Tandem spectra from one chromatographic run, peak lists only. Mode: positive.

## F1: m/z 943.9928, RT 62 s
316.0696:141 / 319.0649:103 / 349.0201:79 / 424.4795:113 / 472.0541:144 / 507.4928:109 / 523.5956:93 / 524.4357:129 / 550.9772:84 / 587.1780:163 / 595.6020:121 / 597.9882:116 / 598.0334:79 / 614.4479:134 / 626.4499:119 / 626.9832:83 / 668.9526:190 / 676.8377:103 / 748.7479:97 / 811.0132:103 / 928.8995:80 / 943.9923:999

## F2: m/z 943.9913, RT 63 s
283.1174:136 / 374.0933:184 / 405.0405:104 / 420.4544:175 / 431.1488:169 / 510.0752:139 / 571.1447:131 / 606.1147:176 / 617.9921:102 / 650.9664:175 / 652.1080:109 / 665.6075:159 / 669.9653:138 / 682.2410:127 / 688.5042:166 / 734.4763:138 / 757.1311:143 / 798.2092:101 / 848.1971:124 / 922.0179:180 / 932.9888:102 / 944.0047:999

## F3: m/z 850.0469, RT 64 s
230.9020:43 / 264.1265:40 / 333.0149:59 / 349.0073:52 / 373.0646:43 / 420.5151:53 / 450.0547:59 / 450.9472:50 / 504.4887:59 / 518.1285:46 / 532.1265:57 / 596.9672:51 / 600.4677:46 / 602.3834:52 / 655.9580:58 / 670.2385:76 / 675.9878:102 / 699.4504:46 / 808.0003:999 / 809.0032:210 / 809.9970:98 / 820.8701:48

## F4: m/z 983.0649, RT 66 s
211.1340:72 / 498.9974:72 / 543.8989:89 / 563.0786:117 / 566.0305:64 / 567.1837:66 / 635.1504:66 / 654.4645:71 / 660.8733:79 / 668.6751:87 / 669.1473:72 / 685.6504:60 / 718.9159:65 / 739.9736:117 / 898.7362:104 / 916.9000:67 / 921.8967:68 / 922.0073:999 / 922.4678:82 / 923.0131:616 / 944.0453:69 / 945.0136:67

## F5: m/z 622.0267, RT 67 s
163.0515:68 / 264.1292:109 / 269.9993:133 / 270.1889:64 / 273.1000:77 / 283.1013:67 / 290.0068:74 / 338.9913:98 / 339.1768:100 / 339.9426:80 / 353.0409:72 / 366.0291:92 / 416.2037:85 / 419.1748:82 / 439.1298:70 / 446.4901:80 / 447.0366:69 / 455.9908:90 / 520.8903:86 / 540.0225:69 / 594.0652:120 / 622.0310:999

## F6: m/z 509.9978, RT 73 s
213.0448:76 / 221.1316:73 / 227.1734:113 / 249.1588:999 / 250.1611:281 / 267.1269:88 / 316.9217:94 / 325.1789:83 / 341.1238:131 / 355.1843:79 / 357.0254:94 / 360.9835:82 / 395.4862:155 / 420.1831:71 / 442.4801:70 / 442.9008:96 / 474.0749:67 / 476.1796:95 / 480.4915:137 / 484.2161:96 / 508.1512:67 / 508.2100:78

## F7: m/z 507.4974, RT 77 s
223.0810:151 / 245.1483:202 / 249.1555:999 / 250.1522:336 / 261.1213:151 / 284.0987:124 / 300.1414:139 / 323.9710:181 / 329.1346:192 / 331.1495:210 / 331.9676:137 / 357.1271:151 / 359.1348:155 / 360.1766:149 / 363.0872:118 / 390.0427:145 / 407.1115:122 / 417.1346:165 / 429.1713:165 / 430.1138:196 / 437.0706:108 / 487.9287:165

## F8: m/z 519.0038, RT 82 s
240.1340:127 / 249.1613:201 / 261.1209:999 / 262.1233:216 / 263.0999:191 / 276.1343:138 / 283.1005:117 / 297.0417:187 / 309.1143:144 / 318.1075:185 / 322.1461:199 / 324.1655:117 / 335.1337:159 / 342.1918:140 / 354.1075:127 / 358.9939:123 / 375.1844:108 / 395.4825:163 / 404.4894:189 / 435.9087:208 / 466.4579:187 / 480.5094:195

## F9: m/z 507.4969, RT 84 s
187.0612:83 / 249.1602:999 / 249.2255:107 / 250.1601:106 / 261.1428:100 / 283.9957:80 / 284.0483:72 / 311.1395:114 / 319.1168:88 / 322.9733:106 / 329.1411:84 / 340.1084:107 / 350.1497:95 / 357.1028:96 / 373.2550:70 / 386.4709:87 / 404.4972:100 / 412.0752:81 / 419.0324:81 / 437.2177:103 / 469.2201:97 / 488.1196:84

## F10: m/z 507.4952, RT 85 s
228.1806:105 / 232.0274:174 / 244.9361:103 / 249.1567:999 / 250.1638:263 / 267.0682:140 / 278.8849:211 / 279.9925:122 / 293.1792:108 / 315.0744:199 / 317.0813:156 / 339.2506:179 / 345.0544:147 / 353.2495:99 / 361.1873:110 / 366.0180:103 / 391.0961:115 / 419.1350:140 / 442.4845:140 / 470.2096:114 / 480.9847:167 / 504.3404:105

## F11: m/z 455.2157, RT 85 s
197.1399:337 / 207.1101:131 / 211.0726:149 / 215.1383:999 / 215.1777:90 / 216.1439:131 / 227.1691:261 / 233.0721:147 / 249.1518:129 / 261.1197:269 / 269.0108:190 / 271.0565:142 / 292.1293:129 / 299.0655:190 / 338.1296:85 / 342.0808:96 / 371.0452:90 / 384.8791:105 / 395.1363:123 / 396.0731:103 / 412.2170:175 / 453.2349:109

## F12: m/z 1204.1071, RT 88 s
195.1100:81 / 283.1041:565 / 337.0968:83 / 458.8524:96 / 479.0112:77 / 731.0516:88 / 745.0641:87 / 795.5630:123 / 850.1050:90 / 854.9543:76 / 875.9109:96 / 877.9858:114 / 899.9079:80 / 943.9938:999 / 944.9932:125 / 945.0426:123 / 986.3607:102 / 987.8082:79 / 1005.9574:110 / 1015.9338:79 / 1023.9586:81 / 1196.4196:99

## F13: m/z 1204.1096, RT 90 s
204.0811:104 / 283.1024:599 / 284.1070:163 / 301.1147:123 / 580.7632:96 / 587.0998:82 / 597.0125:92 / 606.6401:77 / 632.8274:99 / 706.4510:82 / 710.9356:76 / 781.4852:104 / 836.9157:76 / 838.7845:85 / 894.2751:91 / 930.9764:92 / 943.9894:999 / 944.9797:141 / 945.9879:106 / 989.3773:106 / 1006.9742:114 / 1185.1245:88

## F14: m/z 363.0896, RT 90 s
164.9821:102 / 179.0508:97 / 188.9683:92 / 198.1363:116 / 210.0828:129 / 232.0790:99 / 235.0795:113 / 240.9900:314 / 241.1464:141 / 248.1022:57 / 252.0750:136 / 294.1709:64 / 299.0691:284 / 300.0638:85 / 303.1950:114 / 307.2184:82 / 317.0782:568 / 317.1817:68 / 335.0910:999 / 339.2224:109 / 361.3651:97

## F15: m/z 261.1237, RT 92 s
186.0923:255 / 188.0691:119 / 188.1103:999 / 189.0591:167 / 189.2351:55 / 200.1331:169 / 205.1277:93 / 215.1156:92 / 216.1037:107 / 233.1254:315 / 234.1321:236 / 261.1213:238

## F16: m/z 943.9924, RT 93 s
283.1092:401 / 373.0680:113 / 393.0205:199 / 418.0764:166 / 424.0828:111 / 484.9647:142 / 502.9539:113 / 515.1406:147 / 524.4956:202 / 529.6176:142 / 546.0769:113 / 556.3329:166 / 562.9790:106 / 564.1348:137 / 588.0062:127 / 633.1056:114 / 634.7233:113 / 649.0303:100 / 708.2609:113 / 709.2993:106 / 906.2699:140 / 943.9855:999

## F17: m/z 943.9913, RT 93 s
194.8466:97 / 229.1014:107 / 253.0933:120 / 283.1068:411 / 299.9755:155 / 310.1581:93 / 355.1678:93 / 386.7224:101 / 420.0202:112 / 421.1256:99 / 443.0039:161 / 478.9371:111 / 540.8872:99 / 559.1856:93 / 578.3824:145 / 592.9810:95 / 618.0056:103 / 635.0911:93 / 715.0175:105 / 787.7386:93 / 853.8956:87 / 943.9916:999

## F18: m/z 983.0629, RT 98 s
251.0938:74 / 327.1930:65 / 393.0030:42 / 575.1007:72 / 616.0900:67 / 631.9698:44 / 640.7758:51 / 651.4199:71 / 673.9376:57 / 677.6354:73 / 689.1265:61 / 747.6077:74 / 752.8499:49 / 753.9796:57 / 799.0862:42 / 828.1622:87 / 864.6561:56 / 905.7350:56 / 922.0026:999 / 923.0113:223 / 924.0222:90 / 937.9335:52

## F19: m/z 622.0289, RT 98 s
266.1116:55 / 288.0600:80 / 291.1661:54 / 313.0750:59 / 321.2084:58 / 333.0576:73 / 345.0746:108 / 367.0691:69 / 380.1292:78 / 399.1094:59 / 416.9478:58 / 477.9844:33 / 493.9984:50 / 499.1424:38 / 540.0114:153 / 543.1829:50 / 554.3442:23 / 558.0085:49 / 559.0312:30 / 574.1604:47 / 622.0292:999

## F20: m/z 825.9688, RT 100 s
179.0376:145 / 187.0617:149 / 188.0948:216 / 347.1004:139 / 428.9503:129 / 452.4886:145 / 496.4597:149 / 510.2188:147 / 534.7328:129 / 562.0360:226 / 575.9482:153 / 588.0603:139 / 594.0558:131 / 596.8715:147 / 603.0710:160 / 612.8744:201 / 630.0934:137 / 657.8066:137 / 680.8106:135 / 711.6161:143 / 729.4910:129 / 825.9581:999

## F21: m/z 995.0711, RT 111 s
237.1076:97 / 377.1685:84 / 462.4666:92 / 520.0461:75 / 584.2196:73 / 646.8315:58 / 735.9494:62 / 737.8648:63 / 750.5066:90 / 753.1640:59 / 772.4509:79 / 789.9820:62 / 795.7048:100 / 797.9927:85 / 868.1435:63 / 922.0110:999 / 922.2129:111 / 923.0025:194 / 923.0729:69 / 923.1451:86 / 924.0231:63 / 954.9360:80

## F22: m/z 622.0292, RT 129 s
298.9179:68 / 300.0480:52 / 300.9387:89 / 319.9843:62 / 320.0847:62 / 324.0189:62 / 333.9415:52 / 335.9885:88 / 372.9000:56 / 381.1002:54 / 409.1105:48 / 414.2627:47 / 428.9608:40 / 431.0060:73 / 458.2961:58 / 472.0800:64 / 477.9974:142 / 501.2148:54 / 506.0182:45 / 507.9612:50 / 540.0071:114 / 622.0297:999

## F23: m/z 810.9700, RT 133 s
188.0918:642 / 189.0954:192 / 200.0533:128 / 205.0960:94 / 218.0661:297 / 236.0765:129 / 251.0800:122 / 405.1489:294 / 406.1560:185 / 421.1418:930 / 423.1602:254 / 425.1605:85 / 474.2169:113 / 521.1676:92 / 539.1571:81 / 554.8035:87 / 590.2150:178 / 591.0139:81 / 608.2327:999 / 609.2296:387 / 610.2477:260 / 660.8681:93

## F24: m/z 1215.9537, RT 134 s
188.0941:158 / 189.0949:134 / 204.0848:226 / 406.1465:123 / 421.1438:107 / 423.1636:134 / 424.1663:160 / 608.2285:999 / 608.3196:86 / 609.2319:336 / 610.2293:94 / 626.2360:139 / 630.2406:122 / 742.2653:89 / 811.3047:140 / 831.3350:134 / 929.3142:105 / 934.3448:130 / 1028.3938:130 / 1029.3757:145 / 1120.1763:92 / 1194.1486:130

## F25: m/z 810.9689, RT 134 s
170.0819:161 / 188.0919:653 / 189.0956:82 / 204.0858:190 / 218.0678:300 / 236.0820:69 / 287.1247:68 / 293.1337:48 / 297.1960:54 / 387.1395:63 / 391.1632:47 / 405.1485:384 / 406.1454:52 / 406.1712:50 / 421.1435:559 / 422.1534:159 / 423.1580:178 / 608.2277:999 / 609.2377:188 / 610.2354:128 / 611.2855:64 / 679.8585:58

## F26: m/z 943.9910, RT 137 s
170.0846:130 / 348.0970:158 / 371.0513:143 / 413.1525:165 / 424.4719:180 / 424.9758:130 / 490.8150:160 / 540.1609:163 / 576.2014:134 / 580.0494:149 / 652.2169:160 / 676.9477:152 / 677.9736:125 / 689.1596:126 / 710.8359:125 / 768.1052:132 / 771.1183:194 / 789.4773:149 / 815.1061:126 / 826.1796:128 / 884.6746:126 / 943.9998:999

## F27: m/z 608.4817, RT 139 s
188.0923:999 / 189.0949:85 / 200.0549:212 / 201.0649:77 / 204.0938:259 / 206.1006:80 / 216.0880:79 / 218.0659:938 / 234.0157:142 / 236.0825:81 / 288.1575:94 / 306.1556:104 / 320.0886:95 / 322.1283:77 / 377.0114:85 / 387.1420:215 / 405.1480:155 / 421.1419:264 / 423.1635:138 / 443.6621:83 / 476.9467:89 / 516.1393:82

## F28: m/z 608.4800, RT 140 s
188.0902:999 / 189.0969:158 / 200.0570:297 / 204.0814:94 / 218.0660:411 / 219.1297:72 / 237.0828:92 / 254.0639:73 / 266.1036:91 / 285.0597:73 / 318.1264:116 / 337.1380:77 / 360.9781:105 / 405.1452:174 / 405.1795:72 / 421.1421:83 / 422.1519:118 / 424.1567:71 / 493.1613:101 / 517.1133:78 / 549.1939:101 / 550.2119:107

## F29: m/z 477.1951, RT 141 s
191.1113:86 / 227.1002:97 / 235.0692:225 / 237.1217:340 / 238.1220:267 / 246.1064:114 / 249.0827:114 / 250.1092:89 / 251.0818:116 / 263.0598:232 / 281.0750:210 / 282.0975:83 / 284.0660:77 / 310.0295:100 / 331.1470:84 / 360.1300:98 / 365.1392:93 / 378.1276:999 / 379.1246:336 / 394.0938:86 / 422.1639:92 / 477.2007:536

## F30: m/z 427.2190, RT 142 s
195.0758:118 / 197.1326:109 / 199.1449:112 / 205.0882:121 / 215.1391:999 / 235.1188:175 / 246.0881:131 / 249.0023:124 / 249.0947:108 / 253.0889:166 / 261.0665:122 / 264.1254:149 / 265.0219:155 / 292.1223:153 / 297.1063:115 / 310.1704:133 / 317.1188:130 / 324.1179:165 / 341.1455:114 / 371.1620:137 / 394.1117:120 / 408.1942:115

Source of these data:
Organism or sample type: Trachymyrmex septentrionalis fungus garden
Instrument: maXis
Method: C18 reversed phase, ESI, maXis Q-TOF
Material: fungus garden
Extract: dichloromethane/methanol
Project: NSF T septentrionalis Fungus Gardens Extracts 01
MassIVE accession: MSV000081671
